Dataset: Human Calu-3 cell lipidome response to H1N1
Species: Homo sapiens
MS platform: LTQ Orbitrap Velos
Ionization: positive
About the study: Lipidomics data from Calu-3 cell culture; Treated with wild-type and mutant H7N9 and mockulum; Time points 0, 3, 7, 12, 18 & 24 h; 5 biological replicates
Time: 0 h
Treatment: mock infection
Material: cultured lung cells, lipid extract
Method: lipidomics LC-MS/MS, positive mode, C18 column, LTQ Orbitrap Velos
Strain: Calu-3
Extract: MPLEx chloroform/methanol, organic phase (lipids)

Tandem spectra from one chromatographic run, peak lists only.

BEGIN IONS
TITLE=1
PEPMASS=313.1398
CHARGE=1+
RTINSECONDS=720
91.036 20
104.999 10
148.964 17
183.054 12
193.034 87
201.170 3
204.992 100
207.204 4
209.162 5
235.051 7
239.036 18
241.149 4
253.092 7
257.058 3
259.266 4
267.246 6
271.102 9
276.941 4
281.247 5
295.154 45
END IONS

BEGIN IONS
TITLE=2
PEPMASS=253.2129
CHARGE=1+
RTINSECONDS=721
193.017 4
194.983 6
207.212 17
210.985 5
217.125 17
235.176 100
END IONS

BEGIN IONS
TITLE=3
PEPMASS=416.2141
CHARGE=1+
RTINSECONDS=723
99.995 42
128.901 35
129.100 69
133.084 72
148.114 42
204.131 49
211.782 36
240.073 40
257.075 50
258.082 55
260.923 35
274.045 36
284.305 35
297.233 56
297.280 54
304.085 76
308.025 36
318.851 84
343.126 100
345.971 56
369.739 77
407.782 60
END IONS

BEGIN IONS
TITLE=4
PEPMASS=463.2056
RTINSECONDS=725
275.004 20
351.034 17
354.186 9
355.187 4
407.096 100
END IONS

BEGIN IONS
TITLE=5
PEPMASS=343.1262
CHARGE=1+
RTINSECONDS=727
83.073 3
221.159 3
223.101 3
231.056 4
240.275 4
283.051 9
287.029 100
313.121 4
325.074 40
END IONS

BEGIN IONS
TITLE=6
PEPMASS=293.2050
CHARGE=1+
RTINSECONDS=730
91.053 18
95.084 17
105.032 11
109.099 10
119.024 26
123.022 20
138.991 15
147.078 16
175.013 100
215.082 16
227.922 60
229.920 57
233.149 18
237.917 12
239.915 13
247.218 14
250.991 11
251.188 30
253.921 29
274.213 61
275.216 65
276.094 24
END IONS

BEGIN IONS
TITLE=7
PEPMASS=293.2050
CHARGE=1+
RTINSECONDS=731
149.177 6
151.176 6
163.082 21
164.191 7
165.193 5
167.075 13
181.207 8
183.060 9
195.233 5
208.048 10
219.066 7
233.179 20
237.190 14
249.165 8
251.082 26
255.070 5
261.284 7
263.210 7
267.185 5
275.263 100
276.239 16
288.037 7
END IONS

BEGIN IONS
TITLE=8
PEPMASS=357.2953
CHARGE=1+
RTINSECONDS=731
91.053 3
105.032 16
115.037 16
221.092 4
222.096 5
227.922 14
237.918 3
238.120 5
267.964 32
287.003 3
297.144 5
298.843 4
316.853 100
317.853 4
325.137 6
326.849 23
END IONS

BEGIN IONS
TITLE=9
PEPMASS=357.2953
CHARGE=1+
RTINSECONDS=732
114.960 31
133.018 15
221.075 9
227.190 25
237.178 6
238.136 7
245.201 100
257.240 4
267.254 3
297.134 8
299.093 4
311.333 3
315.075 4
325.166 15
339.142 51
340.132 10
341.083 15
END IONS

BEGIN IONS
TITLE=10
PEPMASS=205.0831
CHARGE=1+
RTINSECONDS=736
96.875 13
124.896 4
134.117 11
144.002 17
145.033 100
146.970 11
149.060 90
159.048 29
161.100 38
163.013 27
164.048 19
187.119 38
188.077 6
200.017 22
201.183 23
202.027 17
203.084 13
END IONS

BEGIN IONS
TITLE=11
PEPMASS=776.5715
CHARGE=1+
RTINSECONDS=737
184.034 7
234.102 9
393.062 7
457.130 13
506.029 11
542.320 5
552.778 7
591.629 100
600.378 6
629.465 19
641.287 5
671.548 6
678.561 6
696.494 30
716.156 19
721.259 7
732.113 17
733.021 10
747.019 18
756.935 9
758.516 25
759.453 17
END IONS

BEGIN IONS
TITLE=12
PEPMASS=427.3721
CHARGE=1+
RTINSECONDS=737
101.058 50
104.105 3
105.032 4
111.043 100
129.053 77
136.060 6
147.063 7
159.078 6
229.097 4
269.209 6
318.852 7
END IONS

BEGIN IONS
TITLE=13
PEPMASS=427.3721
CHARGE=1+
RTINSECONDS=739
110.993 4
129.096 12
269.157 100
287.152 29
409.277 8
410.305 7
419.036 6
END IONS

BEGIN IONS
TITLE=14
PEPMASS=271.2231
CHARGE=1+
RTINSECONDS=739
109.100 4
140.989 7
165.988 4
168.004 48
179.003 5
181.031 8
193.019 8
196.009 3
213.908 7
217.192 3
229.920 15
230.924 12
231.918 100
240.229 9
240.919 4
241.914 27
253.154 5
254.109 10
256.101 5
END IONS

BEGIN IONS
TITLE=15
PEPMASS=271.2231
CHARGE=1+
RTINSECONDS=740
97.122 3
127.058 3
129.122 5
139.052 9
151.150 3
157.046 5
169.164 4
173.208 3
183.098 7
201.157 3
205.153 4
211.161 22
217.125 22
225.210 7
229.275 4
233.948 4
235.145 100
236.124 5
239.189 4
253.237 87
254.248 20
256.119 8
END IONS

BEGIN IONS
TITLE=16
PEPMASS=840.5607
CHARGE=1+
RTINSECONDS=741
207.945 5
275.304 3
309.218 4
361.130 3
603.505 4
633.646 4
655.619 64
711.562 3
742.586 6
753.669 7
755.360 3
771.194 4
780.761 3
781.407 4
797.639 7
809.276 4
822.280 8
822.977 12
823.586 100
END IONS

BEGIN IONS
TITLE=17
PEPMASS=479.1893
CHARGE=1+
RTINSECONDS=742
147.115 3
149.034 4
179.044 6
181.023 37
193.059 4
245.090 4
369.177 100
423.127 5
447.163 20
479.189 10
END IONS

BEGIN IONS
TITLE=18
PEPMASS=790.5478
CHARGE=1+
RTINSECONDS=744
605.634 100
606.356 10
772.325 5
773.468 11
END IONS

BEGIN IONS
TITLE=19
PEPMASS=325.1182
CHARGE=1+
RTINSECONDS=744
104.968 100
205.023 13
219.044 4
247.016 4
297.110 48
307.052 19
END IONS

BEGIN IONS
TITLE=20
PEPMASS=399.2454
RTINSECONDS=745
101.095 3
143.008 5
199.070 32
287.064 14
299.157 10
343.126 100
END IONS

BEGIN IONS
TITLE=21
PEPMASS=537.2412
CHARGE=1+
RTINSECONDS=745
147.078 6
149.042 16
181.023 42
281.046 10
282.048 8
299.058 13
300.058 12
345.972 4
369.177 100
447.163 20
END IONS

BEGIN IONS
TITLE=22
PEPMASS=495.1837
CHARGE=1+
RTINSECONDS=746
127.014 10
179.044 11
181.023 30
195.039 10
209.054 8
227.043 6
257.054 3
283.105 18
313.115 54
369.177 94
383.060 6
439.122 100
495.183 82
END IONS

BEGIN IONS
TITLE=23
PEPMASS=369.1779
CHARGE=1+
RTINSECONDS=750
147.098 2
180.984 68
189.227 2
249.161 6
313.204 7
327.105 7
351.197 11
369.180 100
END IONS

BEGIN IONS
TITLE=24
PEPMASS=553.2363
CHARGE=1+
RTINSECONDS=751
479.210 5
480.233 13
493.137 5
495.206 100
534.365 4
535.477 10
536.510 4
542.247 4
END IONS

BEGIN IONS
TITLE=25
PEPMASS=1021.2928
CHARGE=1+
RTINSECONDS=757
541.175 22
542.176 23
543.147 100
END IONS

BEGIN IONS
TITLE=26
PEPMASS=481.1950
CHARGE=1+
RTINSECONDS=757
117.008 55
149.034 53
150.037 16
163.049 20
179.044 51
180.047 26
181.023 27
181.049 19
189.028 41
193.059 33
194.063 20
195.039 16
245.090 51
246.094 24
247.095 23
385.199 23
393.108 25
424.131 35
425.099 44
425.146 25
449.169 51
481.196 100
END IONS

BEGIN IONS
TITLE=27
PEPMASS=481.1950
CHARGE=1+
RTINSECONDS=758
369.171 20
370.168 16
371.139 100
424.092 8
425.131 11
448.146 14
449.161 22
END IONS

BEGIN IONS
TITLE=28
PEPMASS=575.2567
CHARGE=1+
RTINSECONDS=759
427.352 11
454.303 14
457.393 27
479.178 84
512.150 12
515.111 64
516.037 18
517.382 37
530.357 12
531.214 14
531.933 17
537.282 19
539.250 18
540.275 17
545.261 11
547.088 61
553.632 27
556.551 20
557.231 100
558.338 76
560.452 19
566.080 24
END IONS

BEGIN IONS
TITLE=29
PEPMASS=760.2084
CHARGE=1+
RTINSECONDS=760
103.037 3
149.042 4
181.023 14
184.070 49
324.985 4
369.174 4
659.113 7
675.144 100
END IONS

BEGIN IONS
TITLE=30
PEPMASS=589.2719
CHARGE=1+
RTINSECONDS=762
111.090 55
501.170 100
541.114 3
END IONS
